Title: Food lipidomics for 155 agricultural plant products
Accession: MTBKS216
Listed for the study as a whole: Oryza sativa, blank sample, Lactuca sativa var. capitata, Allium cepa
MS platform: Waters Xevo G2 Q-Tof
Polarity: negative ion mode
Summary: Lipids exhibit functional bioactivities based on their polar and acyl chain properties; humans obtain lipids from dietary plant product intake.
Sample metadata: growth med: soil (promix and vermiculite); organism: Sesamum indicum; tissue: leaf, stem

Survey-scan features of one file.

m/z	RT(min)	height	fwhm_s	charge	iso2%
197.807	11.73	6.5e2	1	-	-
299.200	11.73	6.1e2	5	-	-
146.963	11.73	4.5e2	3	-	-
243.951	11.74	1.5e2	4	-	-
142.878	11.74	3.2e2	2	-	-
697.468	11.74	2.0e2	2	-	-
320.713	11.75	3.3e2	4	-	-
318.717	11.75	1.8e2	2	-	-
134.034	11.75	1.8e2	4	-	-
182.836	11.75	1.6e2	4	-	-
324.715	11.76	2.0e2	1	-	-
113.000	11.76	1.9e2	3	-	-
201.958	11.76	1.6e2	2	-	-
695.456	11.76	1.2e2	2	-	-
320.719	11.77	4.2e2	5	-	-
134.894	11.77	1.4e2	1	-	-
146.965	11.77	6.2e2	2	-	-
243.902	11.77	1.9e2	2	-	-
119.946	11.77	1.6e2	2	-	-
144.058	11.77	1.3e2	3	-	-
142.882	11.78	3.8e2	4	-	-
124.053	11.78	3.3e2	1	-	-
109.044	11.78	3.1e2	2	-	-
485.284	11.78	1.8e2	1	-	-
324.708	11.78	2.6e2	3	-	-
106.040	11.78	2.1e2	2	-	-
671.467	11.78	2.9e2	3	-	-
144.881	11.79	4.5e2	4	-	-
322.714	11.79	4.2e2	5	-	-
197.808	11.79	3.8e2	2	-	-
199.807	11.79	2.0e2	3	-	-
288.759	11.79	1.4e2	1	-	-
101.931	11.79	1.3e2	2	-	-
299.201	11.80	4.9e2	7	-	-
282.916	11.80	1.5e2	3	-	-
261.894	11.80	2.7e2	3	-	-
319.227	11.80	2.3e2	3	-	-
121.039	11.80	2.3e2	2	-	-
107.022	11.81	1.4e2	2	-	-
286.752	11.81	1.4e2	1	-	-
219.845	11.82	4.1e2	6	-	-
695.469	11.82	2.6e2	2	-	-
221.839	11.82	2.8e2	2	-	-
195.809	11.83	5.5e2	2	-	-
159.976	11.83	2.3e2	2	-	-
693.451	11.83	2.0e2	1	-	-
322.712	11.84	3.5e2	3	-	-
121.042	11.84	1.6e2	3	-	-
160.894	11.84	1.4e2	1	-	-
344.186	11.85	2.0e2	3	-	-
299.208	11.85	5.6e2	3	-	-
951.519	11.85	1.5e2	3	-	-
322.717	11.85	2.9e2	2	-	-
144.882	11.86	2.1e2	3	-	-
255.825	11.86	1.8e2	2	-	-
485.288	11.87	1.7e2	2	-	-
243.897	11.88	1.8e2	1	-	-
123.056	11.88	1.6e2	2	-	-
107.023	11.89	1.8e2	1	-	-
197.809	11.89	3.8e2	3	-	-
139.006	11.89	1.5e2	4	-	-
136.051	11.89	1.2e2	2	-	-
142.881	11.90	3.2e2	5	-	-
671.463	11.90	2.9e2	4	1	-
221.843	11.90	2.8e2	2	-	-
144.877	11.90	2.5e2	3	-	-
697.476	11.90	1.2e2	2	-	-
669.440	11.91	2.6e2	3	-	-
670.457	11.91	2.4e2	2	-	-
146.878	11.91	2.3e2	2	-	-
219.845	11.91	4.1e2	5	-	-
937.547	11.91	2.9e2	3	-	-
951.514	11.91	1.9e2	1	-	-
146.967	11.92	3.9e2	3	-	-
106.039	11.92	2.4e2	2	-	-
255.818	11.93	2.1e2	2	-	-
322.712	11.93	4.0e2	4	-	-
299.202	11.93	5.6e2	7	-	-
197.804	11.93	2.5e2	2	-	-
231.922	11.93	1.4e2	2	-	-
125.034	11.94	2.1e2	1	-	-
146.963	11.95	3.0e2	2	-	-
137.032	11.95	1.9e2	1	-	-
696.477	11.95	1.9e2	2	-	-
219.841	11.96	3.1e2	5	-	-
139.008	11.96	1.6e2	2	-	-
299.206	11.96	5.2e2	2	-	-
144.884	11.96	4.8e2	1	-	-
106.038	11.97	1.4e2	4	-	-
221.843	11.98	4.6e2	3	-	-
320.715	11.98	3.6e2	5	-	-
199.802	11.98	1.8e2	3	-	-
485.284	11.98	1.6e2	3	-	-
671.455	11.98	2.3e2	1	-	-
123.022	11.98	1.8e2	3	-	-
134.040	11.98	1.2e2	3	-	-
107.026	11.99	1.6e2	2	-	-
492.109	12.00	2.0e2	2	-	-
158.891	12.00	1.2e2	2	-	-
144.882	12.01	5.6e2	6	-	-
